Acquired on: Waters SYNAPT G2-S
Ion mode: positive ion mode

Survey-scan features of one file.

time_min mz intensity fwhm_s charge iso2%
5.52 819.023 2.2e2 7 - -
5.52 128.955 2.1e2 3 - -
5.52 213.160 1.5e2 8 - -
5.53 820.527 2.1e2 2 - -
5.53 410.025 1.6e2 4 - -
5.54 142.036 1.8e2 7 - -
5.55 419.580 2.0e2 11 - -
5.55 159.971 1.2e2 4 - -
5.56 240.989 2.9e2 5 - -
5.56 508.006 2.5e2 7 - -
5.56 227.085 2.1e2 8 - -
5.56 97.992 1.1e2 7 - -
5.56 767.125 2.7e2 3 2 -
5.56 159.060 1.4e2 5 - -
5.56 136.075 9.9e1 4 - -
5.57 334.220 2.3e2 8 - -
5.57 770.124 1.8e2 5 - -
5.58 183.113 3.9e2 9 - -
5.58 132.103 1.7e2 12 - -
5.59 767.104 2.1e2 2 - -
5.59 281.099 1.4e2 3 - -
5.60 208.133 1.2e2 8 - -
5.60 130.933 1.1e2 4 - -
5.60 200.973 1.1e2 7 - -
5.61 837.145 1.4e2 5 - -
5.61 192.159 1.1e2 4 - -
5.62 157.136 1.5e2 3 - -
5.63 767.115 2.8e2 5 - -
5.63 239.147 2.3e2 3 - -
5.63 839.502 1.6e2 5 - -
5.63 759.228 1.2e2 11 - -
5.63 688.155 1.1e2 3 - -
5.64 819.024 2.3e2 6 - -
5.64 821.523 3.6e2 4 - -
5.64 198.161 2.5e2 7 - -
5.64 197.128 1.7e2 7 - -
5.64 177.128 1.5e2 3 - -
5.64 410.028 1.4e2 3 - -
5.65 606.512 2.2e2 9 - -
5.65 839.002 1.9e2 4 - -
5.65 198.976 1.5e2 6 - -
5.65 157.975 1.4e2 6 - -
5.66 547.354 3.0e2 6 - -
5.66 139.123 3.0e2 5 - -
5.66 170.129 2.4e2 10 - -
5.69 154.123 3.0e2 6 - -
5.69 831.018 1.7e2 7 2 -
5.69 83.999 8.3e1 6 - -
5.70 149.024 3.0e2 4 - -
5.70 819.034 2.3e2 4 - -
5.70 838.161 2.2e2 5 - -
5.70 116.986 2.1e2 8 - -
5.71 769.123 3.5e2 5 - -
5.71 429.038 3.2e2 6 - -
5.72 84.996 1.7e2 9 - -
5.72 101.009 1.7e2 10 - -
5.73 385.067 2.2e2 8 - -
5.74 403.537 2.2e2 3 - -
5.75 240.987 2.2e2 11 - -
5.75 210.112 1.7e2 9 - -
5.75 104.992 1.2e2 5 - -
5.76 838.167 2.4e2 10 - -
5.76 159.060 2.2e2 3 - -
5.76 838.142 9.5e1 4 - -
5.76 420.089 2.4e2 4 - -
5.76 128.954 2.4e2 4 - -
5.77 195.121 1.3e2 5 - -
5.78 197.128 1.6e2 5 - -
5.78 133.086 1.4e2 9 - -
5.78 89.060 1.4e2 5 - -
5.79 198.161 2.1e2 4 - -
5.79 239.148 1.7e2 6 - -
5.79 187.144 1.6e2 28 - -
5.79 161.097 1.4e2 5 - -
5.79 98.962 1.0e2 8 - -
5.79 157.974 9.2e1 4 - -
5.80 177.127 2.9e2 5 - -
5.80 158.997 8.7e1 6 - -
5.80 113.951 8.0e1 4 - -
5.81 419.587 3.8e2 8 - -
5.81 517.691 2.3e2 7 - -
5.82 283.175 3.9e2 13 - -
5.82 132.101 1.3e2 9 - -
5.83 413.266 1.3e2 9 - -
5.83 334.227 9.4e1 4 - -
5.84 252.166 2.0e2 4 - -
5.84 340.231 1.9e2 4 - -
5.84 403.537 1.6e2 4 - -
5.84 518.196 1.4e2 6 - -
5.84 426.575 1.3e2 3 - -
5.84 177.114 1.2e2 4 - -
5.84 301.119 2.7e2 4 - -
5.84 450.017 1.7e2 5 - -
5.84 175.053 9.9e1 7 - -
5.86 339.228 4.0e2 6 - -
5.86 510.691 1.6e2 5 - -
5.87 240.987 2.8e2 4 - -
5.87 104.993 2.5e2 5 - -
5.87 435.574 2.1e2 11 - -
5.90 517.696 3.0e2 8 - -
